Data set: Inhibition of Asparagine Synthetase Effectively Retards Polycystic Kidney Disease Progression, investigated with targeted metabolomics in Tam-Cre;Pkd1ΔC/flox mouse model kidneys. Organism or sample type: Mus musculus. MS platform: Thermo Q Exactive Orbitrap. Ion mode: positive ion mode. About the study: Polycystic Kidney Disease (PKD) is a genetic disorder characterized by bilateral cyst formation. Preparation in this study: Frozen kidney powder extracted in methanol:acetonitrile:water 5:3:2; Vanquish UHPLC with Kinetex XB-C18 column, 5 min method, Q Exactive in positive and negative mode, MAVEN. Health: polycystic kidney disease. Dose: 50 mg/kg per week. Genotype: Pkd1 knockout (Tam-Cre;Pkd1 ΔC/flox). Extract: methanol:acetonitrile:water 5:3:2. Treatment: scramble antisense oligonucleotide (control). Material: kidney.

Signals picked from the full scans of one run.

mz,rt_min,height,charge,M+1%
516.390,2.38,1.1e6,1,26
421.233,2.38,9.4e5,1,17
471.332,2.38,6.8e5,1,23
509.288,2.38,5.9e5,1,30
221.154,2.38,2.2e5,-,-
269.209,2.38,1.8e5,-,-
142.098,2.38,1.5e5,-,-
101.108,2.38,1.3e5,-,-
613.086,2.38,1.2e5,3,84
328.385,2.38,1.2e5,-,-
180.990,2.38,7.5e4,-,-
743.543,2.38,6.2e4,-,-
472.363,2.39,1.3e6,1,31
427.305,2.39,7.2e5,1,32
465.261,2.39,4.0e5,-,-
200.201,2.39,1.9e5,-,-
628.096,2.39,8.5e4,3,58
615.073,2.39,8.4e4,-,-
160.446,2.39,8.0e4,-,-
195.993,2.39,7.9e4,-,-
141.983,2.39,6.5e4,-,-
112.520,2.39,6.4e4,-,-
420.258,2.39,6.3e4,-,-
745.594,2.39,6.2e4,-,-
428.337,2.39,7.7e5,1,33
383.279,2.39,7.4e5,1,29
426.321,2.39,4.0e5,1,26
470.348,2.39,3.1e5,-,-
584.070,2.39,9.0e4,3,71
613.755,2.39,7.0e4,-,-
384.311,2.40,2.9e5,1,36
227.128,2.40,2.3e5,-,-
600.063,2.40,9.3e4,3,98
99.092,2.40,2.6e5,-,-
382.295,2.40,2.4e5,-,-
528.411,2.40,1.6e5,1,43
585.722,2.40,8.9e4,-,-
110.071,2.41,1.4e6,-,-
97.076,2.41,1.3e6,-,-
140.082,2.41,1.1e6,-,-
288.199,2.41,5.8e5,1,16
122.071,2.41,5.7e5,-,-
136.087,2.41,3.3e5,-,-
129.066,2.41,2.8e5,-,-
161.082,2.41,2.5e5,-,-
109.076,2.41,2.0e5,-,-
362.215,2.41,1.4e5,-,-
108.056,2.41,1.3e5,-,-
148.087,2.41,1.2e5,-,-
124.051,2.41,1.2e5,-,-
583.736,2.41,9.3e4,-,-
165.077,2.41,8.4e4,-,-
554.385,2.41,6.2e4,3,114
147.067,2.41,5.5e4,-,-
279.159,2.41,8.7e5,1,17
149.023,2.41,3.3e5,-,-
484.384,2.41,2.0e5,-,-
505.390,2.41,1.3e5,2,41
598.411,2.41,1.2e5,3,69
569.060,2.41,8.5e4,3,99
489.340,2.41,6.5e4,-,-
754.565,2.41,6.2e4,-,-
478.389,2.41,5.4e4,-,-
507.867,2.42,1.0e5,2,50
205.086,2.42,9.3e4,-,-
692.458,2.42,9.1e4,-,-
111.522,2.42,8.4e4,-,-
570.712,2.42,8.2e4,3,114
398.363,2.42,8.0e4,-,-
556.037,2.42,7.9e4,3,71
286.256,2.42,7.4e4,-,-
502.348,2.42,6.1e4,-,-
762.505,2.42,5.1e4,-,-
478.293,2.42,1.0e5,-,-
399.764,2.42,7.2e4,-,-
177.164,2.43,3.3e5,-,-
195.174,2.43,2.2e5,-,-
648.432,2.43,1.2e5,-,-
258.243,2.43,8.0e4,-,-
778.536,2.43,5.5e4,-,-
573.358,2.43,5.3e4,-,-
366.321,2.43,2.2e5,-,-
371.277,2.44,2.4e5,-,-
604.406,2.44,1.5e5,-,-
349.295,2.44,9.2e4,-,-
530.288,2.44,9.0e4,-,-
371.101,2.44,7.7e4,-,-
658.474,2.44,7.6e4,-,-
483.376,2.44,6.6e4,2,51
485.854,2.44,6.3e4,-,-
560.379,2.45,1.9e5,-,-
322.295,2.45,1.2e5,-,-
305.269,2.45,7.8e4,-,-
565.335,2.45,6.1e4,-,-
90.008,2.45,5.4e4,-,-
614.447,2.45,8.9e4,-,-
235.169,2.45,5.7e4,-,-
394.353,2.45,5.5e4,-,-
502.293,2.46,6.5e5,1,27
516.353,2.46,1.8e5,-,-
570.421,2.46,1.4e5,-,-
521.309,2.46,9.7e4,-,-
385.256,2.46,8.0e4,-,-
380.301,2.46,9.2e4,-,-
524.275,2.46,7.8e4,-,-
283.263,2.46,6.9e4,-,-
472.327,2.47,1.4e5,-,-
477.282,2.47,1.3e5,-,-
526.395,2.47,1.0e5,-,-
531.350,2.47,7.2e4,-,-
722.505,2.47,6.1e4,-,-
487.324,2.47,1.5e5,1,25
482.369,2.47,1.4e5,-,-
428.301,2.47,1.1e5,-,-
299.258,2.47,5.7e4,-,-
618.421,2.47,5.5e4,-,-
425.215,2.48,5.4e5,1,21
315.174,2.48,2.5e5,-,-
443.298,2.48,2.4e5,1,23
327.251,2.48,2.0e5,-,-
438.343,2.48,1.5e5,-,-
678.480,2.48,9.6e4,-,-
104.107,2.48,9.0e4,-,-
433.256,2.48,8.9e4,-,-
336.274,2.48,7.5e4,-,-
90.008,2.48,7.4e4,-,-
341.230,2.48,7.3e4,-,-
432.257,2.48,5.4e4,-,-
399.272,2.48,2.5e5,-,-
634.453,2.48,1.4e5,1,36
394.316,2.48,1.3e5,-,-
440.385,2.48,1.1e5,-,-
639.408,2.48,6.2e4,-,-
574.395,2.48,5.6e4,-,-
841.591,2.48,5.5e4,-,-
342.337,2.48,5.3e4,-,-
151.098,2.49,3.2e5,-,-
131.082,2.49,2.0e5,-,-
355.246,2.49,2.0e5,-,-
350.290,2.49,8.7e4,-,-
129.122,2.49,5.9e4,-,-
590.426,2.49,2.0e5,1,34
595.382,2.50,5.9e4,-,-
630.479,2.50,5.6e4,-,-
530.368,2.50,5.5e4,-,-
748.528,2.50,5.3e5,1,48
546.400,2.50,2.5e5,1,27
551.356,2.50,1.2e5,-,-
617.434,2.50,5.1e4,-,-
637.494,2.51,2.0e5,1,45
507.329,2.51,1.6e5,1,32
817.560,2.51,8.1e4,2,94
586.453,2.51,7.3e4,-,-
368.352,2.51,6.4e4,-,-
352.230,2.51,3.7e5,1,22
502.374,2.51,2.1e5,1,27
141.085,2.51,9.6e4,-,-
542.426,2.51,9.5e4,-,-
573.408,2.51,7.0e4,-,-
595.421,2.51,6.2e4,-,-
659.476,2.51,6.1e4,-,-
123.079,2.52,9.5e5,-,-
190.135,2.52,4.0e5,1,16
149.082,2.52,3.4e5,-,-
96.068,2.52,2.6e5,-,-
458.348,2.52,2.3e5,1,21
96.056,2.52,2.1e5,-,-
463.303,2.52,2.1e5,1,28
140.118,2.52,1.8e5,-,-
135.079,2.52,1.6e5,-,-
114.103,2.52,1.4e5,-,-
121.064,2.52,1.3e5,-,-
169.145,2.52,1.2e5,-,-
414.321,2.52,1.1e5,-,-
100.059,2.52,8.8e4,-,-
163.112,2.52,8.7e4,-,-
181.145,2.52,7.9e4,-,-
154.134,2.52,7.7e4,-,-
126.066,2.52,7.4e4,-,-
139.098,2.52,7.2e4,-,-
98.080,2.52,5.6e4,-,-
119.082,2.52,5.3e4,-,-
164.118,2.52,5.1e4,-,-
419.277,2.52,1.8e5,1,23
498.400,2.52,1.1e5,-,-
375.250,2.52,7.4e4,-,-
370.295,2.52,5.4e4,-,-
408.257,2.52,8.8e4,-,-
551.395,2.52,7.7e4,-,-
553.873,2.52,5.3e4,-,-
98.512,2.53,1.4e6,-,-
111.020,2.53,1.1e6,-,-
99.014,2.53,8.5e4,-,-
111.522,2.53,8.4e4,-,-
459.329,2.53,7.7e4,-,-
68.993,2.53,5.4e4,-,-
438.342,2.53,5.1e4,-,-
112.520,2.53,5.1e4,-,-
454.374,2.53,1.1e5,-,-
531.860,2.53,6.7e4,-,-
90.008,2.53,5.5e4,-,-
410.348,2.54,1.1e5,-,-
529.382,2.54,1.1e5,2,38
214.217,2.54,9.0e4,-,-
110.071,2.54,1.1e6,-,-
415.303,2.54,1.2e5,-,-
371.277,2.55,1.6e5,-,-
507.369,2.55,1.3e5,2,52
366.321,2.55,1.3e5,-,-
463.131,2.55,1.3e5,-,-
509.847,2.55,9.8e4,-,-
445.120,2.55,8.1e4,-,-
134.071,2.55,6.7e4,-,-
485.113,2.55,6.6e4,-,-
770.510,2.55,5.9e4,-,-
327.251,2.56,1.6e5,-,-
485.356,2.56,1.6e5,2,69
322.295,2.56,1.1e5,-,-
487.834,2.56,1.0e5,-,-
305.269,2.56,7.0e4,-,-
463.343,2.56,2.5e5,2,44
465.820,2.56,2.1e5,2,32
554.393,2.56,1.6e5,1,21
383.101,2.56,5.6e4,-,-
302.215,2.56,2.0e5,1,20
384.257,2.56,6.8e4,-,-
864.626,2.57,6.5e4,-,-
224.056,2.57,3.9e5,1,13
443.807,2.57,1.8e5,2,56
441.330,2.57,1.1e5,-,-
304.300,2.58,4.4e5,-,-
553.390,2.58,5.1e5,-,-
532.411,2.58,2.2e5,1,25
82.053,2.58,1.5e5,-,-
576.466,2.58,8.0e4,-,-
795.069,2.58,6.3e4,-,-
228.232,2.58,6.0e4,-,-
569.364,2.58,5.6e4,-,-
100.059,2.59,1.1e5,-,-
776.574,2.59,1.6e5,1,57
305.303,2.59,9.0e4,-,-
600.468,2.60,1.2e6,1,33
111.020,2.60,1.0e6,-,-
531.408,2.60,7.0e5,-,-
752.559,2.60,5.2e5,-,-
605.424,2.60,4.1e5,1,35
378.321,2.60,2.7e5,1,21
621.398,2.60,1.0e5,-,-
111.522,2.60,8.6e4,-,-
492.364,2.60,7.2e4,-,-
781.528,2.60,6.9e4,-,-
66.719,2.60,6.1e4,-,-
112.520,2.60,5.2e4,-,-
556.442,2.60,1.7e6,1,32
561.397,2.60,5.8e5,1,35
732.549,2.60,2.8e5,-,-
680.347,2.60,1.3e5,-,-
737.502,2.60,1.0e5,-,-
528.309,2.60,5.3e4,-,-
654.332,2.61,5.1e5,1,35
637.306,2.61,3.6e5,1,34
659.288,2.61,2.8e5,1,31
455.393,2.61,1.6e5,-,-
682.364,2.61,1.1e5,-,-
577.371,2.61,8.7e4,-,-
584.473,2.61,5.8e4,-,-
360.363,2.61,1.2e6,1,27
517.371,2.61,9.8e5,1,26
688.521,2.61,5.2e5,1,33
202.135,2.61,5.1e5,1,15
693.476,2.61,2.2e5,1,30
430.389,2.61,2.0e5,-,-
218.130,2.61,1.1e5,-,-
533.345,2.61,1.1e5,-,-
540.447,2.61,7.2e4,-,-
201.127,2.61,6.3e4,-,-
709.451,2.61,5.4e4,-,-
454.389,2.62,4.8e5,-,-
489.319,2.62,1.0e5,-,-
90.008,2.62,7.4e4,-,-
473.345,2.62,1.4e6,1,29
644.495,2.62,6.3e5,1,39
649.450,2.62,2.4e5,1,35
398.233,2.62,1.4e5,-,-
451.363,2.62,8.8e4,-,-
147.067,2.62,7.9e4,-,-
270.316,2.62,6.8e4,-,-
665.424,2.62,6.3e4,-,-
728.589,2.62,6.2e4,1,49
430.322,2.63,4.9e5,1,16
452.394,2.63,1.7e5,-,-
496.421,2.63,1.6e5,1,37
108.068,2.63,1.5e5,-,-
407.279,2.63,9.1e4,-,-
68.049,2.63,8.1e4,-,-
450.379,2.63,6.7e4,-,-
407.337,2.63,1.1e5,-,-
445.293,2.63,6.0e4,-,-
300.272,2.64,2.9e5,1,23
195.123,2.64,9.2e4,-,-
380.337,2.65,1.5e6,1,19
561.397,2.65,5.4e5,1,30
386.296,2.65,2.5e5,-,-
406.353,2.65,6.3e4,-,-
452.358,2.65,5.8e4,-,-
453.398,2.65,5.1e4,-,-
98.512,2.65,1.1e6,-,-
478.293,2.65,1.2e5,-,-
427.245,2.65,1.2e5,-,-
422.290,2.65,6.2e4,-,-
750.545,2.65,7.5e4,-,-
829.053,2.66,5.5e4,-,-
133.064,2.66,5.3e4,-,-
114.074,2.66,2.4e5,-,-
125.071,2.66,1.8e5,-,-
480.405,2.66,5.6e4,-,-
95.061,2.67,5.5e5,-,-
100.040,2.67,1.8e5,-,-
72.044,2.67,1.0e5,-,-
71.060,2.67,9.0e4,-,-
149.095,2.67,8.6e4,-,-
139.074,2.67,6.1e4,-,-
98.080,2.67,5.6e4,-,-
818.567,2.68,7.7e4,1,44
387.268,2.68,5.3e4,-,-
426.369,2.68,5.2e4,-,-
385.292,2.68,1.3e6,1,23
380.337,2.68,1.2e6,-,-
363.310,2.68,4.2e5,1,20
408.368,2.68,1.9e5,1,28
206.140,2.68,5.4e4,-,-
401.266,2.68,5.4e4,-,-
684.562,2.68,5.2e4,-,-
167.129,2.69,1.9e5,-,-
192.124,2.69,1.1e5,-,-
406.353,2.69,6.6e4,-,-
362.326,2.69,1.4e5,-,-
243.135,2.69,6.2e4,-,-
341.266,2.70,1.3e6,1,18
336.311,2.70,9.1e5,1,20
319.284,2.70,5.2e5,1,18
364.342,2.70,2.0e5,1,19
746.563,2.70,6.6e4,-,-
163.098,2.70,8.1e5,-,-
136.087,2.70,3.5e5,-,-
470.350,2.70,6.1e4,-,-
354.246,2.71,4.3e5,1,21
275.258,2.71,7.5e4,-,-
707.492,2.71,5.3e4,-,-
828.552,2.71,8.6e5,-,-
702.536,2.71,1.4e5,1,48
297.240,2.71,1.0e5,-,-
640.536,2.71,7.1e4,-,-
796.526,2.72,1.2e5,1,57
840.589,2.72,1.0e5,-,-
844.526,2.72,7.7e4,-,-
658.510,2.72,3.6e5,1,38
111.522,2.72,7.0e4,-,-
663.466,2.73,1.4e5,1,27
368.425,2.73,8.3e4,-,-
220.119,2.73,6.3e4,-,-
614.484,2.73,7.5e5,1,36
619.439,2.73,2.1e5,1,36
427.245,2.73,5.9e4,-,-
216.151,2.74,1.1e5,-,-
471.329,2.74,5.6e4,-,-
127.106,2.74,5.9e4,-,-
570.458,2.75,1.5e6,1,30
575.413,2.75,4.4e5,1,30
427.303,2.75,8.0e4,-,-
469.314,2.75,7.9e4,-,-
464.358,2.75,6.4e4,-,-
352.321,2.75,5.4e4,-,-
400.379,2.75,1.5e5,1,28
726.561,2.75,5.9e4,-,-
344.289,2.75,5.2e4,-,-
300.290,2.75,5.9e4,-,-
139.098,2.75,5.4e4,-,-
531.387,2.76,7.7e5,1,28
153.113,2.76,5.0e5,1,6
151.098,2.76,3.2e5,-,-
70.065,2.76,2.7e5,-,-
316.230,2.76,2.6e5,-,-
547.361,2.76,9.3e4,-,-
591.387,2.76,6.8e4,-,-
782.062,2.76,6.0e4,-,-
180.096,2.77,6.1e4,-,-
510.436,2.77,1.5e5,1,37
528.438,2.77,1.1e5,-,-
94.053,2.77,5.6e4,-,-
140.082,2.78,1.6e6,1,7
487.361,2.78,1.4e6,1,27
87.092,2.78,1.3e6,-,-
97.076,2.78,1.1e6,-,-
101.071,2.78,9.6e5,-,-
128.118,2.78,9.5e5,1,8
111.020,2.78,8.6e5,-,-
126.103,2.78,8.1e5,-,-
111.092,2.78,8.0e5,-,-
112.087,2.78,5.3e5,-,-
